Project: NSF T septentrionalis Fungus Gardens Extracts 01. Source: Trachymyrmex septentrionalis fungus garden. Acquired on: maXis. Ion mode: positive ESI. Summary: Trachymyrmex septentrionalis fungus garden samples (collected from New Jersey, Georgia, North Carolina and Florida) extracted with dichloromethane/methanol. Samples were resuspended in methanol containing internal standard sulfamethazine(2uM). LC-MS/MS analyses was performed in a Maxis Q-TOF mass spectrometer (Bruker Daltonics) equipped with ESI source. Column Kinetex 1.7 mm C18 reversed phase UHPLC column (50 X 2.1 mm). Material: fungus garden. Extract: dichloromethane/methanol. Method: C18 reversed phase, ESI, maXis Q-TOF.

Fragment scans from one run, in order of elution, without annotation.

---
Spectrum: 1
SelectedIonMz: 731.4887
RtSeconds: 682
mz_array: [269.0596, 456.2980, 495.2679, 603.1986, 607.3901, 647.4207, 662.4365, 666.3047, 686.4282, 687.4387, 688.4514, 688.9202, 698.4697, 720.3786, 721.3864, 727.4815, 728.4858, 729.4888]
intensity_array: [13, 14, 22, 11, 14, 41, 12, 13, 27, 86, 14, 14, 11, 15, 22, 90, 100, 72]

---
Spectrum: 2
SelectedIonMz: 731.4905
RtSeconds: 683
mz_array: [235.1023, 495.2632, 551.3192, 607.3864, 607.4245, 608.4236, 647.4208, 665.3281, 686.4413, 687.4327, 688.4432, 692.9002, 704.3522, 720.3783, 721.3892, 727.4791, 728.4812, 729.4917]
intensity_array: [7, 16, 13, 7, 7, 11, 28, 11, 19, 27, 9, 6, 6, 12, 6, 32, 100, 21]

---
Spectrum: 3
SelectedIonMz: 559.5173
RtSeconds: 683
mz_array: [335.0270, 366.1493, 418.3717, 553.0293, 557.0843, 557.4921, 557.5680, 559.5133]
intensity_array: [8, 9, 7, 6, 4, 5, 9, 100]

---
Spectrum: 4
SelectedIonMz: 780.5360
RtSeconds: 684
mz_array: [285.0164, 310.2889, 327.2426, 422.0106, 426.3238, 467.8127, 495.2651, 496.2607, 542.9188, 551.3309, 552.3337, 553.6641, 607.4018, 608.3934, 663.4508, 664.4411, 777.3676, 778.6262]
intensity_array: [19, 21, 19, 16, 15, 19, 63, 19, 18, 100, 34, 23, 55, 76, 72, 23, 17, 17]

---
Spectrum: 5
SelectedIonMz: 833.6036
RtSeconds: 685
mz_array: [173.0794, 223.0641, 224.0697, 225.0474, 281.0483, 281.2675, 299.0645, 355.0684, 356.0723, 359.0314, 371.1031, 373.0833, 429.0860, 476.3388, 595.3985, 675.5156, 831.5775, 833.6032]
intensity_array: [7, 7, 10, 15, 14, 8, 27, 41, 37, 45, 17, 9, 14, 8, 7, 9, 8, 100]

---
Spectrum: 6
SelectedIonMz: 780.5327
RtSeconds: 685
mz_array: [184.0698, 304.0363, 347.1925, 349.2555, 396.2691, 495.2569, 496.2755, 551.3291, 552.3260, 553.3321, 607.3901, 608.3886, 663.4547, 664.4438, 670.9498, 727.4831, 777.6069, 780.5260]
intensity_array: [34, 20, 19, 22, 23, 38, 21, 96, 32, 27, 100, 45, 74, 21, 26, 29, 27, 19]

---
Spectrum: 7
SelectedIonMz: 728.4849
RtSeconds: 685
mz_array: [223.1272, 235.0968, 321.1685, 496.2616, 581.3594, 582.3671, 587.5093, 607.3885, 685.4370, 686.4297, 687.4417, 707.5131, 708.5109, 726.5546, 728.4839]
intensity_array: [2, 3, 2, 2, 2, 2, 2, 2, 41, 15, 4, 3, 4, 3, 100]

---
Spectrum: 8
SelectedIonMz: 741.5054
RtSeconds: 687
mz_array: [184.0806, 209.1881, 215.0164, 221.0794, 246.0948, 287.2520, 293.2854, 338.2826, 349.2396, 373.1459, 438.2499, 600.4975, 607.3889, 625.4247, 640.5341, 685.4338, 739.4576, 741.5052]
intensity_array: [8, 9, 7, 9, 8, 8, 10, 10, 8, 7, 7, 11, 9, 8, 8, 13, 7, 100]

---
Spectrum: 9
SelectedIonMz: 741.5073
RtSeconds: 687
mz_array: [197.0800, 209.1169, 295.0244, 309.1368, 377.3198, 394.3013, 395.3508, 578.5178, 600.5106, 644.4838, 662.5089, 669.1237, 685.4402, 706.5424, 713.4520, 737.7917, 739.5028, 741.5076]
intensity_array: [5, 5, 4, 8, 5, 5, 6, 7, 8, 5, 6, 5, 15, 6, 7, 6, 5, 100]

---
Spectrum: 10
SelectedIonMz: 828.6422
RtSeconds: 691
mz_array: [198.0929, 225.0423, 233.2382, 239.0947, 281.0505, 299.0621, 300.0609, 326.9698, 355.0676, 356.0677, 359.0407, 369.1175, 373.0797, 415.0399, 429.0926, 477.3166, 489.0504, 705.4916]
intensity_array: [19, 39, 18, 48, 19, 38, 26, 24, 100, 34, 24, 19, 19, 20, 26, 33, 21, 21]

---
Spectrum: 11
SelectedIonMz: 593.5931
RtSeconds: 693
mz_array: [174.0280, 181.1320, 188.1527, 206.1880, 222.2330, 277.2047, 281.2214, 303.1968, 309.3247, 310.3106, 312.3234, 313.1794, 327.3454, 376.2170, 395.2925, 590.5842, 591.5173, 591.5729]
intensity_array: [7, 10, 6, 5, 9, 8, 8, 9, 18, 100, 15, 6, 16, 5, 7, 7, 6, 10]

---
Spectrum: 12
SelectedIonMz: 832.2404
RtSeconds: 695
mz_array: [221.0857, 225.0445, 239.0952, 240.0965, 281.0497, 285.0106, 299.0619, 300.0622, 341.0179, 355.0692, 356.0688, 357.0680, 359.0320, 373.0778, 415.0372, 416.0332, 419.0016, 429.0900]
intensity_array: [7, 9, 32, 6, 19, 7, 50, 13, 9, 100, 29, 13, 17, 6, 24, 6, 10, 13]

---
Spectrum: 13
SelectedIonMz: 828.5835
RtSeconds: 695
mz_array: [221.0820, 225.0431, 239.0951, 281.0519, 299.0631, 341.0206, 344.9740, 344.9935, 355.0686, 356.0660, 359.0268, 385.3592, 415.0358, 416.0297, 418.9961, 429.0844, 475.0059, 478.3313]
intensity_array: [15, 27, 54, 16, 87, 22, 7, 7, 100, 18, 30, 7, 44, 9, 16, 18, 13, 7]

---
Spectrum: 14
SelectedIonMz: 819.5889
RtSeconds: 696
mz_array: [239.0934, 259.2491, 283.0281, 299.0551, 327.1476, 337.1707, 387.1843, 419.9915, 467.8087, 474.9981, 475.0323, 519.2605, 535.0945, 594.3902, 705.4997, 723.5478, 816.4088, 817.6016]
intensity_array: [46, 34, 31, 29, 30, 36, 34, 39, 30, 30, 43, 29, 31, 30, 84, 32, 32, 100]

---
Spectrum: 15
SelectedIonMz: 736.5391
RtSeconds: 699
mz_array: [307.2005, 391.2796, 455.2992, 517.3491, 573.4128, 579.3697, 593.3741, 593.4167, 594.3836, 708.4469, 717.5090, 719.5192, 720.5211, 720.5536, 721.5257, 723.5754, 733.5730, 734.5817]
intensity_array: [10, 13, 11, 10, 12, 24, 27, 12, 18, 10, 13, 100, 17, 19, 10, 13, 12, 14]

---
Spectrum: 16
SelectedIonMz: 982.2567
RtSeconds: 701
mz_array: [223.0632, 225.0451, 261.1719, 287.0071, 299.0622, 300.0674, 341.0211, 355.0702, 356.0735, 357.0741, 359.0302, 371.0935, 373.1074, 415.0392, 429.0809, 430.1149, 431.0914, 980.7261]
intensity_array: [27, 29, 17, 17, 54, 16, 49, 100, 31, 23, 45, 46, 14, 14, 46, 25, 24, 13]

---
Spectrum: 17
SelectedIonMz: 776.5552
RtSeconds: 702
mz_array: [258.1389, 299.0563, 356.0642, 359.0252, 360.0317, 371.0940, 393.2698, 578.4431, 579.3584, 580.3590, 594.3739, 718.5969, 719.5144, 719.6030, 720.7009, 721.5863, 773.6261, 774.5981]
intensity_array: [14, 15, 17, 15, 12, 12, 13, 15, 15, 19, 14, 100, 43, 25, 14, 14, 12, 28]

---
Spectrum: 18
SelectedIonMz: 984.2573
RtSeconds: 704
mz_array: [223.0649, 225.0470, 259.1379, 281.0527, 285.0083, 299.0638, 341.0156, 355.0708, 357.0662, 359.0354, 371.1008, 372.1089, 373.0907, 375.0741, 429.0932, 431.0970, 445.1179, 982.1881]
intensity_array: [19, 37, 12, 24, 33, 39, 15, 100, 21, 33, 19, 14, 37, 13, 23, 20, 17, 15]

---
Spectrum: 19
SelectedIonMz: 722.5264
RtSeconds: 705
mz_array: [251.0421, 327.0702, 328.0906, 453.2187, 454.2206, 579.3590, 580.3626, 581.3665, 593.3635, 594.3724, 705.5034, 706.5068, 707.4958, 718.5923, 719.5150, 719.6050, 720.5384, 720.5909]
intensity_array: [4, 7, 4, 34, 13, 81, 35, 8, 13, 5, 100, 42, 10, 10, 12, 9, 9, 13]

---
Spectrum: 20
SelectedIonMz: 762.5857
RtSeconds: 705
mz_array: [255.1626, 262.1495, 299.0595, 349.2321, 433.3089, 494.3602, 520.3192, 579.3566, 604.4578, 606.4971, 607.4659, 650.4621, 651.4679, 705.5123, 706.4919, 759.5551, 760.5603, 762.5886]
intensity_array: [8, 9, 10, 15, 20, 10, 10, 13, 11, 14, 12, 30, 14, 29, 9, 33, 13, 100]

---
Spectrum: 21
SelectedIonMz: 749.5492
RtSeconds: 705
mz_array: [197.0865, 237.2164, 255.2313, 275.1619, 305.0945, 312.1695, 317.2143, 335.2135, 353.0746, 402.1299, 439.3550, 536.4296, 553.0344, 617.4119, 678.5897, 691.4236, 747.5901, 749.5427]
intensity_array: [25, 14, 18, 12, 17, 12, 14, 16, 15, 13, 15, 12, 14, 11, 11, 11, 40, 100]

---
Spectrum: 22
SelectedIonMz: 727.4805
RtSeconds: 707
mz_array: [182.0757, 189.0919, 197.0784, 231.2136, 245.1175, 405.3428, 441.2402, 445.2855, 454.2234, 563.5015, 579.3699, 580.3613, 581.3864, 652.4393, 671.8582, 683.4454, 707.5063, 727.4810]
intensity_array: [2, 2, 4, 3, 2, 2, 2, 2, 2, 2, 2, 3, 2, 2, 2, 2, 2, 100]

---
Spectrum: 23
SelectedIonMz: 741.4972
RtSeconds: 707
mz_array: [197.0835, 229.2052, 264.1486, 313.1920, 442.2299, 581.3457, 599.5003, 642.4902, 670.6064, 676.5825, 677.6071, 680.5666, 707.5124, 720.5103, 738.4739, 739.4958, 739.6259, 741.4993]
intensity_array: [4, 5, 5, 4, 4, 4, 6, 5, 5, 37, 4, 5, 4, 4, 4, 6, 6, 100]

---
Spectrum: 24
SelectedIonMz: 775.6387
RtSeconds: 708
mz_array: [184.1420, 323.1891, 335.2343, 355.0732, 356.0595, 366.3191, 420.3478, 429.0900, 562.3596, 621.4809, 635.5046, 661.5096, 719.5278, 737.3134, 755.6538, 773.5984, 773.6594, 775.6368]
intensity_array: [11, 10, 8, 15, 9, 9, 10, 13, 8, 9, 8, 9, 8, 8, 8, 15, 11, 100]

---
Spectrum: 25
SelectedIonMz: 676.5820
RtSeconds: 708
mz_array: [283.2616, 301.2151, 376.3125, 382.4037, 383.3265, 392.3394, 408.1401, 419.3404, 492.3513, 567.9756, 584.8657, 644.5029, 657.4952, 672.6196, 673.4301, 674.5568, 674.5977, 676.5901]
intensity_array: [7, 6, 6, 10, 7, 6, 8, 7, 6, 7, 6, 9, 7, 8, 8, 9, 8, 100]

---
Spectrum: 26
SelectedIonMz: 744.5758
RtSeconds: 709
mz_array: [369.2562, 421.3049, 636.6085, 676.5837, 676.6615, 677.5892, 678.6016, 741.4946, 741.6803, 742.5027]
intensity_array: [5, 5, 4, 57, 5, 18, 7, 100, 6, 94]

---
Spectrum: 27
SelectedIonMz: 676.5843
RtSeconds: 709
mz_array: [265.1985, 321.2776, 380.3433, 381.3491, 385.2220, 398.3895, 418.9614, 437.4499, 495.2683, 505.3323, 563.4635, 607.3893, 615.5829, 617.5005, 673.5680, 674.4852, 674.5636, 676.5801]
intensity_array: [8, 8, 5, 5, 5, 7, 8, 7, 12, 8, 5, 15, 8, 6, 5, 5, 19, 100]

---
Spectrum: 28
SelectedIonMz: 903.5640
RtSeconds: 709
mz_array: [239.0908, 285.0142, 359.0318, 418.9881, 519.2436, 520.2438, 591.2432, 606.2775, 607.3036, 610.2652, 677.3418, 825.5367, 883.0176, 885.5465, 886.5583, 887.5681, 901.8307, 903.5695]
intensity_array: [10, 9, 11, 15, 10, 13, 10, 11, 17, 10, 9, 18, 10, 42, 45, 23, 9, 100]

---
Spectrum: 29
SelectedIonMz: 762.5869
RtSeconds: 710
mz_array: [299.0592, 306.1299, 351.2595, 362.1994, 474.3215, 492.3264, 502.3358, 504.4062, 538.3366, 539.3537, 579.3585, 604.4566, 606.4764, 650.4643, 651.4647, 706.4945, 760.5738, 762.5876]
intensity_array: [4, 4, 4, 7, 7, 4, 5, 4, 10, 5, 4, 4, 7, 30, 13, 5, 6, 100]

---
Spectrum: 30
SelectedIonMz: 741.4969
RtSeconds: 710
mz_array: [295.2339, 305.1840, 352.1907, 406.2931, 553.3782, 580.3593, 594.3865, 597.4838, 600.4998, 676.5856, 677.5909, 720.5240, 721.5021, 722.5266, 737.5706, 739.4943, 739.6668, 741.4980]
intensity_array: [2, 3, 2, 2, 2, 3, 8, 2, 2, 7, 3, 5, 3, 2, 2, 2, 3, 100]

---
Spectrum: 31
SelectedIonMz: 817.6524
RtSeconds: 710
mz_array: [213.1158, 236.0214, 237.0786, 331.2128, 352.1265, 365.2348, 501.4361, 527.0344, 611.3799, 621.4046, 706.5286, 757.5594, 786.5612, 793.5299, 814.6082, 814.6639, 815.5920, 817.6542]
intensity_array: [22, 14, 16, 16, 16, 17, 18, 18, 18, 16, 23, 14, 15, 15, 19, 16, 14, 100]

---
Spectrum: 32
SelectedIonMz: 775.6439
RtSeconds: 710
mz_array: [187.0886, 223.0626, 285.0105, 292.2143, 355.1112, 357.0553, 420.1676, 520.2288, 593.3752, 621.3996, 719.5198, 720.4988, 743.5209, 757.4919, 757.5996, 773.0288, 773.4191, 773.6110]
intensity_array: [54, 70, 40, 34, 33, 39, 37, 31, 31, 34, 100, 68, 37, 40, 33, 43, 39, 64]

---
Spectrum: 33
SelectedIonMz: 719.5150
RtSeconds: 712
mz_array: [251.0564, 253.1357, 260.2491, 327.0789, 335.2702, 353.2292, 412.1407, 453.2269, 454.2108, 467.2319, 579.3585, 580.3693, 593.3746, 705.4982, 706.4967, 717.4445, 717.5629, 719.5127]
intensity_array: [12, 13, 23, 25, 13, 15, 11, 45, 12, 20, 87, 30, 62, 100, 42, 12, 12, 66]

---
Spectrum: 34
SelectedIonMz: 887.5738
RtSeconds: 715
mz_array: [303.2347, 344.1034, 567.4677, 591.2799, 593.2698, 608.2693, 610.2709, 617.4140, 693.4333, 705.6628, 735.6008, 804.4835, 855.5246, 856.4754, 885.5463, 885.6473, 885.7166, 887.5662]
intensity_array: [13, 14, 13, 12, 11, 10, 14, 10, 11, 10, 10, 11, 10, 10, 28, 17, 10, 100]

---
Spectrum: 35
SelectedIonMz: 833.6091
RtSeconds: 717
mz_array: [249.0742, 267.0858, 285.0946, 309.2725, 311.2891, 437.3446, 463.2159, 590.4056, 593.3723, 706.3790, 719.5884, 720.6110, 764.6340, 766.8117, 771.6098, 831.6086, 831.6699, 833.6059]
intensity_array: [23, 23, 33, 14, 18, 19, 14, 16, 30, 17, 14, 17, 14, 13, 13, 19, 25, 100]

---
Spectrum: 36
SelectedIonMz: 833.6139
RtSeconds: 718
mz_array: [239.0923, 267.0861, 268.0966, 285.0907, 299.0626, 311.2927, 312.2961, 323.3002, 391.2817, 447.2564, 529.3704, 538.4977, 585.5659, 773.6257, 829.6104, 831.5966, 831.6654, 833.6119]
intensity_array: [10, 12, 13, 10, 7, 8, 8, 7, 7, 7, 8, 11, 7, 11, 7, 16, 9, 100]

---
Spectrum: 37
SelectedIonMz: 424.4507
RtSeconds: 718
mz_array: [172.9957, 205.0137, 311.2961, 331.9748, 369.3034, 405.4030, 422.3785, 424.4507]
intensity_array: [11, 7, 3, 6, 8, 8, 6, 100]

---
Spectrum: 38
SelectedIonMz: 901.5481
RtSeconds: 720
mz_array: [291.2145, 297.2614, 351.2584, 445.1832, 531.2400, 546.5208, 548.3184, 575.2639, 591.2633, 592.2650, 720.6212, 813.5386, 870.9131, 879.6116, 882.6006, 883.5283, 884.5460, 901.5516]
intensity_array: [6, 7, 8, 6, 19, 8, 6, 6, 52, 10, 6, 7, 9, 10, 7, 27, 12, 100]

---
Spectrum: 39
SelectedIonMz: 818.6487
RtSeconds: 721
mz_array: [263.1436, 289.1698, 326.0479, 334.2076, 403.1882, 418.2484, 464.2573, 482.2105, 491.3546, 576.3929, 593.3611, 635.4561, 655.0911, 706.5276, 706.5922, 798.6085, 816.6115, 818.6485]
intensity_array: [10, 9, 12, 8, 9, 9, 10, 8, 9, 9, 9, 10, 10, 46, 10, 9, 10, 100]

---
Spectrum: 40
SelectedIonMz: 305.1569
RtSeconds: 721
mz_array: [111.9840, 225.1153, 247.1261, 261.1675, 262.1271, 305.1607]
intensity_array: [11, 5, 5, 5, 5, 100]

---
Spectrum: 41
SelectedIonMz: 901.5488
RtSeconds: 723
mz_array: [217.0956, 402.2477, 412.0996, 437.2011, 531.2475, 536.2392, 559.2196, 577.5158, 591.2609, 592.2734, 851.5178, 852.5157, 883.5351, 883.5721, 884.5502, 885.5358, 898.5358, 901.5433]
intensity_array: [11, 12, 11, 11, 12, 11, 12, 11, 49, 39, 19, 13, 22, 23, 26, 12, 11, 100]

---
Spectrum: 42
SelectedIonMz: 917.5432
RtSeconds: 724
mz_array: [299.0582, 503.2439, 533.2581, 551.2160, 552.2328, 579.2262, 580.2202, 593.2857, 607.2498, 622.2303, 639.2436, 640.2559, 802.4922, 899.5533, 900.5541, 901.5648, 902.5468, 917.5350]
intensity_array: [18, 15, 20, 21, 31, 27, 39, 15, 20, 33, 100, 44, 15, 21, 19, 21, 15, 43]

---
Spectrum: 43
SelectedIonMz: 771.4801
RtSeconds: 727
mz_array: [195.0052, 317.2471, 445.2288, 446.9374, 479.2095, 519.2167, 573.4836, 574.4904, 575.5016, 595.4698, 596.4783, 600.5275, 611.4577, 613.4801, 736.4839, 739.4232, 768.4684, 769.6155]
intensity_array: [17, 19, 16, 15, 17, 22, 100, 16, 20, 75, 32, 16, 23, 35, 21, 22, 16, 25]

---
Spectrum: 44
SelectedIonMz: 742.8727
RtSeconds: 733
mz_array: [282.2767, 289.0907, 381.0276, 471.0671, 498.1555, 532.1689, 543.0921, 545.0847, 563.4879, 573.4868, 599.4982, 600.4997, 628.3722, 649.7322, 664.6110, 682.6340, 683.6321, 684.6464]
intensity_array: [26, 27, 25, 42, 29, 26, 37, 39, 24, 25, 73, 35, 27, 24, 32, 100, 58, 33]

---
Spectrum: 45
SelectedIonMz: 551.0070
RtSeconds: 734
mz_array: [267.8682, 268.9435, 269.9724, 308.1320, 346.2597, 361.8078, 370.9764, 394.4861, 399.2155, 402.8292, 421.4976, 446.1698, 451.5061, 473.4923, 509.7310, 510.0091, 523.9566, 534.0599]
intensity_array: [78, 71, 77, 67, 71, 81, 87, 88, 81, 70, 64, 63, 100, 81, 61, 68, 90, 79]

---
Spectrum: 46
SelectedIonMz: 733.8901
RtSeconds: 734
mz_array: [204.0865, 389.1580, 417.8522, 500.8608, 583.6130, 589.5186, 590.5247, 604.9266, 608.9062, 636.0731, 639.1760, 646.6176, 650.8495, 653.3751, 664.6194, 665.6025, 682.6315, 683.6365]
intensity_array: [28, 19, 25, 27, 19, 36, 36, 19, 23, 25, 18, 26, 18, 21, 81, 22, 100, 68]

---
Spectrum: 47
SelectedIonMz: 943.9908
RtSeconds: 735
mz_array: [277.9504, 389.2548, 564.1664, 575.8345, 607.4708, 648.7249, 665.6369, 672.8351, 682.6395, 683.6362, 689.8865, 709.7665, 742.8262, 804.8360, 843.6486, 865.0783, 921.9960, 943.9870]
intensity_array: [11, 12, 15, 14, 15, 10, 11, 11, 21, 20, 11, 12, 11, 12, 11, 11, 12, 100]

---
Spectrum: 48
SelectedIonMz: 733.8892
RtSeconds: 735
mz_array: [234.1899, 282.2720, 338.9450, 531.5399, 562.5883, 571.8418, 586.6607, 587.2450, 590.2318, 590.5344, 636.0816, 644.3765, 646.6036, 671.8275, 682.6226, 684.6425, 716.8660, 730.9860]
intensity_array: [52, 52, 41, 53, 58, 47, 43, 48, 41, 39, 52, 44, 40, 44, 100, 47, 54, 39]

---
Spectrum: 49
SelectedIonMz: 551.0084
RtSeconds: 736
mz_array: [275.1699, 308.9404, 320.6682, 353.2484, 379.9573, 380.9006, 401.2346, 402.3534, 407.4668, 445.1417, 447.2581, 451.9238, 468.0509, 469.5011, 485.5641, 497.4635, 540.0290, 546.6849]
intensity_array: [79, 65, 66, 81, 89, 80, 73, 100, 88, 68, 93, 81, 96, 71, 86, 85, 84, 67]

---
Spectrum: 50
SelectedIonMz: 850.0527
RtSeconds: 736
mz_array: [214.9198, 256.1245, 278.9693, 382.9036, 589.4787, 616.6484, 642.8605, 661.6772, 730.6562, 758.3722, 761.6290, 777.3008, 792.5118, 807.4106, 808.0040, 808.9934, 809.0225, 847.5648]
intensity_array: [10, 10, 9, 10, 15, 9, 12, 10, 8, 10, 8, 9, 9, 11, 100, 10, 15, 12]

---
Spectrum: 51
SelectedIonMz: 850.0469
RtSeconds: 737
mz_array: [259.1827, 300.9421, 525.9474, 563.5639, 589.5089, 592.2037, 616.7501, 617.6135, 658.8144, 687.7496, 711.7811, 734.7257, 751.7375, 758.1761, 770.7805, 807.9998, 809.0060, 815.9687]
intensity_array: [12, 13, 15, 17, 12, 13, 13, 13, 13, 13, 15, 18, 16, 14, 17, 100, 21, 17]

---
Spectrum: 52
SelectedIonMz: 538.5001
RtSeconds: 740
mz_array: [214.9200, 232.9275, 247.9921, 336.8944, 356.7891, 370.8108, 388.8649, 395.4864, 415.2362, 433.4672, 433.7672, 438.4003, 451.4874, 458.7471, 466.7704, 493.1129, 505.2411, 519.1349]
intensity_array: [100, 64, 88, 72, 63, 83, 72, 65, 87, 61, 89, 79, 58, 80, 63, 82, 64, 64]

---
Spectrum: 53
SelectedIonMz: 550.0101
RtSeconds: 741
mz_array: [255.0896, 290.8767, 317.0394, 351.7011, 357.9800, 396.9684, 404.4897, 424.9745, 441.4789, 443.7868, 455.4699, 460.7514, 464.1521, 468.7488, 471.9980, 479.7338, 493.7373, 545.9537]
intensity_array: [80, 60, 62, 57, 69, 60, 78, 61, 78, 61, 66, 88, 100, 76, 82, 70, 88, 66]

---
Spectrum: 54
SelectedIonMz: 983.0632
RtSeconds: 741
mz_array: [210.9640, 214.9189, 262.9278, 280.8986, 295.8940, 304.8439, 341.9231, 435.4903, 573.0477, 646.5127, 848.8882, 899.9744, 922.0073, 922.1250, 923.0096, 944.0008, 965.0256, 977.7191]
intensity_array: [9, 11, 10, 10, 8, 8, 8, 10, 8, 15, 8, 9, 100, 8, 21, 7, 8, 9]

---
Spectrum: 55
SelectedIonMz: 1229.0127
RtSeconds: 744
mz_array: [210.9743, 242.9166, 282.8926, 339.8871, 355.9175, 657.9938, 755.5793, 894.4368, 921.6461, 921.9936, 923.0052, 943.9974, 963.2457, 967.8067, 1005.9730, 1024.4908, 1096.9647, 1229.0101]
intensity_array: [14, 14, 14, 19, 13, 14, 13, 16, 35, 23, 23, 13, 18, 14, 13, 13, 17, 100]

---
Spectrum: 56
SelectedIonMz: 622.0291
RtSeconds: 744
mz_array: [208.9757, 253.8127, 290.0033, 314.7928, 341.7457, 351.9565, 407.0152, 407.7813, 422.6823, 458.8474, 460.9400, 477.9830, 483.4030, 533.2672, 535.1845, 535.9980, 548.7228, 622.0303]
intensity_array: [9, 13, 10, 11, 11, 9, 9, 15, 10, 10, 14, 12, 12, 14, 12, 10, 12, 100]

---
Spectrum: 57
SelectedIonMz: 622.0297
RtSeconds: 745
mz_array: [205.0305, 350.8616, 406.3565, 406.7944, 415.0020, 416.7158, 437.6512, 440.2063, 458.8307, 477.7104, 481.6791, 505.1328, 518.5018, 524.4490, 535.9328, 540.0056, 569.8273, 622.0289]
intensity_array: [9, 13, 17, 9, 10, 10, 11, 10, 11, 10, 9, 10, 9, 10, 11, 20, 9, 100]

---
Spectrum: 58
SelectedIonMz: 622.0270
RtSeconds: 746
mz_array: [214.9177, 225.0427, 282.9509, 317.9581, 343.8262, 383.8542, 384.3460, 393.9832, 411.9720, 442.2327, 456.9848, 464.3615, 465.9467, 475.9901, 481.1527, 543.7426, 614.1765, 622.0292]
intensity_array: [10, 7, 8, 7, 8, 10, 9, 8, 7, 10, 7, 11, 7, 7, 11, 7, 7, 100]

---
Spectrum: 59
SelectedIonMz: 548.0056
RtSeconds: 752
mz_array: [258.9953, 293.9622, 322.8419, 329.0679, 330.9773, 368.9997, 376.4556, 390.8069, 393.9235, 394.9492, 419.1031, 424.7670, 433.4621, 434.8865, 445.1309, 466.9471, 480.4835, 543.9509]
intensity_array: [73, 94, 79, 77, 65, 62, 100, 61, 81, 62, 73, 69, 75, 84, 61, 63, 91, 86]

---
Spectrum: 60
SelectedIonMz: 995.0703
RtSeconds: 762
mz_array: [378.3763, 428.0169, 598.7214, 606.9203, 607.7712, 638.8992, 645.8683, 655.7788, 656.8415, 732.6289, 764.9576, 769.6643, 773.7849, 860.6968, 893.5729, 922.0095, 922.1395, 923.0325]
intensity_array: [5, 6, 12, 5, 6, 7, 5, 8, 5, 7, 5, 6, 7, 5, 6, 100, 9, 18]

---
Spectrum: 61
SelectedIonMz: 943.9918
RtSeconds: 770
mz_array: [256.0778, 295.0324, 320.2339, 424.4718, 458.9414, 589.0389, 596.8211, 611.7996, 623.8129, 673.8066, 687.9972, 690.7053, 724.3626, 757.3157, 776.2037, 831.9244, 902.0211, 943.9981]
intensity_array: [6, 6, 7, 9, 7, 8, 5, 6, 6, 7, 6, 6, 11, 8, 6, 7, 7, 100]

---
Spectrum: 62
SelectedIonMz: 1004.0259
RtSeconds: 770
mz_array: [208.0244, 318.9831, 454.9024, 502.0786, 518.1112, 617.4246, 631.6442, 640.1763, 645.6467, 779.6174, 790.7469, 802.7828, 803.2045, 873.9985, 922.0339, 943.9950, 944.9839, 946.0004]
intensity_array: [15, 20, 19, 16, 18, 17, 12, 10, 10, 14, 11, 14, 10, 10, 24, 100, 51, 16]

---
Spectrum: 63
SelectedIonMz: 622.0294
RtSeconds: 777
mz_array: [287.9365, 315.0110, 355.0154, 356.0103, 366.2985, 366.8790, 434.9211, 457.8717, 457.9832, 458.8007, 460.2034, 464.9027, 477.9834, 481.9446, 500.8239, 523.8542, 540.0181, 622.0303]
intensity_array: [10, 6, 6, 7, 6, 4, 5, 8, 6, 5, 6, 7, 9, 7, 7, 4, 11, 100]

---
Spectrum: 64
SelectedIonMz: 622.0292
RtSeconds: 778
mz_array: [240.9593, 289.9535, 312.9494, 314.9399, 318.8948, 320.0850, 398.9956, 420.9149, 455.9902, 457.9045, 458.8213, 468.0334, 477.9864, 501.3576, 503.0683, 539.9949, 568.9034, 622.0232]
intensity_array: [6, 10, 11, 5, 5, 10, 6, 5, 5, 8, 8, 8, 7, 6, 5, 13, 6, 100]

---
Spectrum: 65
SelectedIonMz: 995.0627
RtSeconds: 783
mz_array: [478.8982, 489.0246, 521.9097, 573.9067, 573.9832, 599.5785, 660.7776, 682.2202, 747.9365, 786.5038, 796.5204, 823.5956, 824.7961, 922.0060, 922.1298, 923.0196, 943.9951, 955.9829]
intensity_array: [10, 12, 10, 15, 13, 10, 8, 10, 11, 11, 16, 10, 12, 100, 15, 57, 9, 11]

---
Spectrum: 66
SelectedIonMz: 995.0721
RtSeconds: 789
mz_array: [375.0196, 450.0063, 517.8853, 664.6072, 676.7468, 694.7400, 711.2786, 745.7570, 766.6754, 794.6936, 815.7013, 917.1998, 922.0058, 923.0142, 923.9984, 950.3611]
intensity_array: [6, 6, 10, 8, 6, 7, 10, 9, 12, 6, 8, 5, 100, 43, 9, 6]

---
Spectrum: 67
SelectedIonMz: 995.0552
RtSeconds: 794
mz_array: [533.5149, 615.8215, 646.2113, 652.7438, 661.0945, 684.6686, 690.5685, 708.6704, 721.6921, 742.5397, 745.7281, 777.2066, 807.9957, 821.8732, 824.5571, 922.0131, 923.0065, 925.0101]
intensity_array: [19, 12, 9, 10, 11, 8, 10, 10, 14, 11, 7, 7, 7, 13, 13, 100, 27, 12]

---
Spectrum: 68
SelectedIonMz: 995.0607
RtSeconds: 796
mz_array: [426.9574, 608.9378, 683.6642, 684.7297, 693.6298, 694.8203, 745.9335, 758.8707, 764.7197, 770.8668, 782.1592, 800.6030, 803.5633, 844.6915, 880.5957, 922.0091, 922.1153, 923.0075]
intensity_array: [5, 7, 7, 5, 7, 7, 7, 7, 13, 7, 8, 5, 10, 6, 7, 100, 6, 19]

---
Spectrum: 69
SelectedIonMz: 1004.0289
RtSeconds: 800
mz_array: [298.2199, 303.9348, 359.2200, 436.4069, 442.9879, 445.0471, 639.9244, 726.5139, 754.7809, 759.8591, 830.2314, 841.7542, 864.0715, 872.0467, 919.0297, 943.9893, 944.0892, 944.9838]
intensity_array: [9, 14, 11, 20, 11, 5, 7, 6, 7, 9, 10, 5, 7, 6, 12, 100, 8, 27]

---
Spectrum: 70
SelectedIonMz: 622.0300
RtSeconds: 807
mz_array: [289.7913, 290.9231, 397.8607, 413.9612, 415.9803, 437.9574, 457.9655, 463.7823, 463.8270, 463.9384, 475.9774, 477.9842, 494.0584, 496.0022, 540.0128, 549.9478, 558.0286, 622.0325]
intensity_array: [6, 8, 6, 6, 7, 7, 7, 7, 10, 6, 7, 14, 10, 8, 20, 9, 12, 100]

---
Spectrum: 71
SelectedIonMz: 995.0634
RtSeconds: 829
mz_array: [267.0937, 278.0725, 335.1579, 437.8781, 480.7733, 604.8625, 613.7063, 683.7381, 694.7372, 750.7275, 778.7072, 798.8572, 800.5212, 827.0563, 852.9300, 922.0069, 922.5264, 923.0173]
intensity_array: [15, 13, 10, 17, 9, 11, 8, 7, 19, 8, 8, 12, 10, 13, 13, 100, 12, 28]

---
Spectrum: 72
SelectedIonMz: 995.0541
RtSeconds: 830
mz_array: [207.0493, 438.0234, 451.0417, 626.8859, 648.6649, 672.5555, 672.8505, 689.8060, 699.6689, 727.8502, 781.8774, 884.9476, 885.9207, 922.0051, 923.0283]
intensity_array: [8, 15, 18, 7, 4, 9, 5, 7, 8, 6, 10, 9, 5, 100, 25]

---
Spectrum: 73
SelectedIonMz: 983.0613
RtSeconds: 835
mz_array: [334.0316, 567.9237, 638.9058, 665.7432, 811.4764, 858.9666, 922.0130, 922.2841, 923.0010, 923.0460, 924.0117]
intensity_array: [4, 5, 5, 4, 4, 5, 100, 5, 18, 19, 7]

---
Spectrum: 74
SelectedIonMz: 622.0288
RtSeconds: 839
mz_array: [233.0730, 244.9158, 310.8074, 324.9164, 340.9448, 365.0118, 383.2223, 406.0588, 414.9445, 434.5157, 434.9966, 435.0339, 454.8739, 477.9864, 520.0138, 540.0097, 565.1835, 622.0282]
intensity_array: [8, 8, 5, 8, 6, 7, 5, 8, 5, 12, 4, 7, 5, 6, 7, 12, 5, 100]
